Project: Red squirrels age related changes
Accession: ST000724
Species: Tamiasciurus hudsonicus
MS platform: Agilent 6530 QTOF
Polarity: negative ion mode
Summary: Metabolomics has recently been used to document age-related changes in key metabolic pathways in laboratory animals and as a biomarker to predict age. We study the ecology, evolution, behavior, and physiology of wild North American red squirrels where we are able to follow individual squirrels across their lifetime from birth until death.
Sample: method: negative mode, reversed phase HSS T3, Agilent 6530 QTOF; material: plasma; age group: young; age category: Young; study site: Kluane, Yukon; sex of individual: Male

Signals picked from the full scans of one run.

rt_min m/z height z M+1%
22.04 466.294 2.2e3 1 48
22.04 161.045 1.9e3 - -
22.04 285.117 1.5e3 - -
22.04 207.052 1.4e3 - -
22.04 857.540 1.4e3 - -
22.04 217.951 1.3e3 - -
22.05 656.317 7.3e3 1 35
22.05 594.304 5.5e3 - -
22.05 381.260 5.4e3 - -
22.05 953.563 4.2e3 1 46
22.05 101.935 3.7e3 - -
22.05 602.303 3.1e3 - -
22.05 576.206 3.0e3 1 39
22.05 369.229 2.6e3 - -
22.05 595.300 2.4e3 - -
22.05 534.238 2.2e3 - -
22.05 660.261 2.1e3 1 43
22.05 646.292 2.0e3 1 41
22.05 724.304 1.8e3 1 37
22.05 132.936 1.6e3 - -
22.05 598.250 1.5e3 - -
22.05 662.292 1.5e3 - -
22.05 617.404 1.4e3 - -
22.05 977.564 3.1e3 1 51
22.05 347.258 2.9e3 1 29
22.05 438.262 2.8e3 - -
22.05 163.897 2.7e3 - -
22.05 982.596 1.8e3 1 40
22.05 584.282 1.7e3 - -
22.05 215.032 1.4e3 - -
22.06 568.269 6.8e3 1 33
22.06 373.095 2.2e3 - -
22.06 498.316 2.0e3 - -
22.06 600.206 2.0e3 - -
22.06 677.425 1.9e3 - -
22.06 679.407 1.6e3 1 55
22.07 279.163 5.0e3 1 17
22.07 529.328 3.9e3 1 31
22.07 592.271 1.9e3 - -
22.07 136.891 1.8e3 - -
22.08 552.330 5.6e3 1 46
22.08 407.290 4.5e3 1 28
22.08 383.244 1.8e3 - -
22.08 469.314 1.8e3 - -
22.08 619.291 1.7e3 - -
22.08 393.281 1.3e3 - -
22.09 861.551 7.1e3 1 54
22.09 389.163 2.3e3 - -
22.09 146.925 1.4e3 - -
22.10 885.550 8.1e3 - -
22.10 271.227 6.0e3 1 25
22.10 357.264 4.4e3 - -
22.10 311.171 3.9e3 1 27
22.10 333.220 3.1e3 - -
22.10 455.273 1.6e3 - -
22.10 396.164 1.4e3 - -
22.10 700.306 5.1e3 1 38
22.10 269.212 3.8e3 - -
22.10 349.236 3.2e3 - -
22.10 435.310 2.2e3 - -
22.10 426.172 1.5e3 - -
22.11 650.277 8.2e3 1 35
22.11 636.261 7.2e3 1 41
22.11 840.516 4.0e3 1 52
22.11 651.278 3.9e3 1 27
22.11 345.243 3.6e3 1 26
22.11 816.577 3.5e3 - -
22.11 365.231 3.5e3 1 25
22.11 486.344 3.1e3 - -
22.11 621.365 1.4e3 - -
22.12 401.290 8.4e3 1 24
22.12 227.201 4.1e3 1 17
22.12 213.185 1.8e3 - -
22.13 701.448 6.1e3 1 46
22.13 401.146 4.5e3 - -
22.13 403.142 3.4e3 - -
22.13 382.181 3.3e3 - -
22.13 669.421 2.9e3 - -
22.13 447.191 2.4e3 - -
22.14 399.185 2.9e3 - -
22.14 622.511 2.1e3 - -
22.15 842.591 6.7e3 1 59
22.15 386.197 3.7e3 - -
22.16 578.303 8.4e3 1 37
22.16 581.309 1.4e3 - -
22.16 602.307 1.3e3 - -
22.17 576.204 5.5e3 1 41
22.17 249.184 3.9e3 - -
22.17 279.232 2.9e3 - -
22.17 528.308 2.2e3 1 44
22.18 469.316 5.1e3 1 35
22.18 295.227 4.7e3 1 19
22.18 490.297 2.5e3 1 40
22.18 600.204 2.4e3 1 43
22.18 441.320 2.1e3 - -
22.19 794.591 8.7e3 1 46
22.19 577.373 1.9e3 - -
22.19 134.864 1.5e3 - -
22.20 544.269 7.8e3 - -
22.20 480.310 5.4e3 - -
22.20 225.185 4.9e3 - -
22.20 626.276 4.4e3 1 36
22.20 568.273 3.9e3 1 32
22.20 455.266 3.4e3 1 35
22.20 481.319 2.1e3 - -
22.20 333.220 4.1e3 - -
22.20 947.610 1.8e3 1 66
22.20 614.335 1.8e3 - -
22.20 351.251 1.7e3 - -
22.20 983.611 1.6e3 1 64
22.21 397.295 6.1e3 1 27
22.21 546.319 3.6e3 - -
22.21 816.522 2.3e3 1 44
22.21 656.318 2.1e3 1 60
22.21 366.265 1.9e3 - -
22.21 620.316 1.9e3 - -
22.21 694.280 1.5e3 1 43
22.21 868.569 1.4e3 - -
22.22 257.212 5.9e3 - -
22.22 375.254 4.3e3 1 30
22.22 464.281 2.9e3 - -
22.22 700.306 2.6e3 1 37
22.22 319.160 2.1e3 1 25
22.22 887.560 2.0e3 - -
22.22 305.248 1.6e3 - -
22.22 325.193 1.5e3 - -
22.23 213.186 8.2e3 - -
22.23 281.173 2.7e3 - -
22.23 595.383 2.4e3 1 43
22.23 342.116 2.2e3 - -
22.24 580.317 9.6e3 1 31
22.24 347.258 3.0e3 1 25
22.24 433.293 2.4e3 - -
22.24 622.292 2.4e3 - -
22.24 117.929 1.7e3 - -
22.24 648.304 1.6e3 - -
22.24 323.253 1.4e3 - -
22.24 313.111 1.4e3 - -
22.24 624.282 1.3e3 - -
22.25 658.334 4.5e3 1 43
22.25 174.955 3.8e3 - -
22.25 279.164 3.2e3 - -
22.25 389.162 2.1e3 - -
22.25 215.032 1.6e3 - -
22.25 144.923 9.4e3 1 19
22.25 502.294 9.4e3 1 34
22.25 319.263 5.6e3 1 28
22.25 862.554 5.0e3 - -
22.25 385.238 5.0e3 - -
22.25 381.260 4.2e3 - -
22.25 134.891 3.3e3 - -
22.25 882.585 3.2e3 1 51
22.25 285.207 2.5e3 - -
22.25 369.239 2.5e3 - -
22.25 128.949 2.3e3 - -
22.25 163.897 2.1e3 - -
22.25 119.908 1.9e3 - -
22.25 908.598 1.7e3 1 62
22.25 136.892 1.7e3 - -
22.25 98.940 1.6e3 - -
22.25 681.388 1.3e3 1 52
22.26 859.581 2.3e3 - -
22.26 102.945 1.8e3 - -
22.27 676.305 4.7e3 - -
22.27 361.236 4.0e3 - -
22.27 666.279 1.9e3 - -
22.27 411.307 1.7e3 - -
22.27 461.322 1.5e3 1 42
22.27 744.294 1.5e3 - -
22.27 397.173 1.5e3 - -
22.28 577.375 8.8e3 - -
22.28 834.587 8.5e3 1 56
22.28 614.346 7.7e3 1 39
22.28 598.292 4.8e3 - -
22.28 613.268 2.4e3 - -
22.28 670.291 2.4e3 - -
22.28 860.580 2.0e3 - -
22.28 817.511 2.0e3 - -
22.28 409.282 2.0e3 - -
22.28 688.268 1.7e3 - -
22.28 414.192 1.4e3 - -
22.29 626.278 8.5e3 1 36
22.29 792.576 6.3e3 1 45
22.29 487.294 4.6e3 1 24
22.29 426.172 2.8e3 - -
22.29 443.177 1.8e3 - -
22.29 446.180 1.3e3 - -
22.30 481.314 4.4e3 1 24
22.30 693.424 2.9e3 1 43
22.30 629.518 2.6e3 1 40
22.30 643.534 1.8e3 1 42
22.30 343.083 2.9e3 - -
22.30 255.228 1.7e3 - -
22.30 695.410 1.5e3 - -
22.31 534.305 1.6e3 - -
22.32 271.227 7.9e3 1 18
22.32 661.433 2.7e3 - -
22.32 447.137 2.4e3 - -
22.32 380.280 2.2e3 - -
22.33 631.478 6.4e3 1 49
